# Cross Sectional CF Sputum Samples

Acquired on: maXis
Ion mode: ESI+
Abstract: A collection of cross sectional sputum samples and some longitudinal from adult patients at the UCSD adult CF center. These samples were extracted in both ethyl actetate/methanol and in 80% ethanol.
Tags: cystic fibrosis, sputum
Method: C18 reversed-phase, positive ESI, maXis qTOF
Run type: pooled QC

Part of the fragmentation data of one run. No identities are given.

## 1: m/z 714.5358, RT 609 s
655.4730:18 452.8929:10 363.9037:10 337.2702:17 280.2953:10 253.2411:10 185.0814:11 184.0731:100 175.0338:11 140.0672:12 124.9963:13 124.0823:10 89.0599:14 86.1130:11

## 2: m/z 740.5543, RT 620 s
681.4915:26 345.1054:12 317.8750:14 311.2887:11 298.3092:12 295.3022:11 233.0203:17 184.0735:100 163.0181:12 146.9867:26 99.1183:14 94.0644:12 86.0985:14 64.9336:12

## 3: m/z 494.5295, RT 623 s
494.5287:100 477.2892:13 476.4955:14 311.9657:13 301.2139:13 270.9757:15 242.8351:14 225.9076:13 217.1938:13 210.0811:17 177.1074:15 176.0613:18 162.9951:17 162.0498:13

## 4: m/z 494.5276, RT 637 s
494.5302:100 382.8627:5 363.1795:6 348.1429:6 285.3064:5 256.9048:5 256.2593:6 242.2887:6 242.2476:9 184.8935:11 183.1176:5 155.1749:6 102.0889:6 87.9769:5

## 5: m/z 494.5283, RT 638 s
494.5280:100 454.2016:5 310.8325:8 270.2782:7 254.2864:5 248.9258:5 242.2460:15 231.2844:5 200.8547:5 184.8896:6 175.0278:5 147.0143:8 135.1194:6 90.9781:5

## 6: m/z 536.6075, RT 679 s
481.2630:14 336.0652:17 300.3081:17 284.2892:23 282.2773:100 281.2981:29 273.0147:14 268.0448:15 206.8948:15 195.9907:14 176.0645:14 134.0264:14 90.9754:20 89.0581:14

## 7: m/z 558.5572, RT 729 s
558.5564:100 226.9490:75 218.9177:19 216.9236:34 213.2331:18 206.8920:24 200.9587:20 162.9948:19 158.9644:24 148.9779:18 145.0874:21 115.0562:20 96.9255:20 80.9483:19

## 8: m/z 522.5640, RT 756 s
522.5609:100 483.2456:8 423.2729:8 401.2166:8 315.2363:8 298.3297:8 284.2982:15 270.2796:8 268.3056:8 222.1230:10 200.9479:9 193.1404:8 145.1045:8 90.9763:10

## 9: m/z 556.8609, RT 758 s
554.3192:39 382.9884:47 295.9346:46 287.0021:53 283.2693:43 234.0198:43 233.0264:51 226.9458:100 219.9243:50 218.9241:51 216.9200:64 176.0702:46 158.9628:86 90.9745:45

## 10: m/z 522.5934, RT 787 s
522.5945:100 395.0038:12 255.2822:12 252.8755:22 249.9205:12 223.2615:13 218.9399:13 184.8919:32 184.0668:14 183.0153:13 162.9914:12 132.9809:12 104.0059:21 82.9457:14
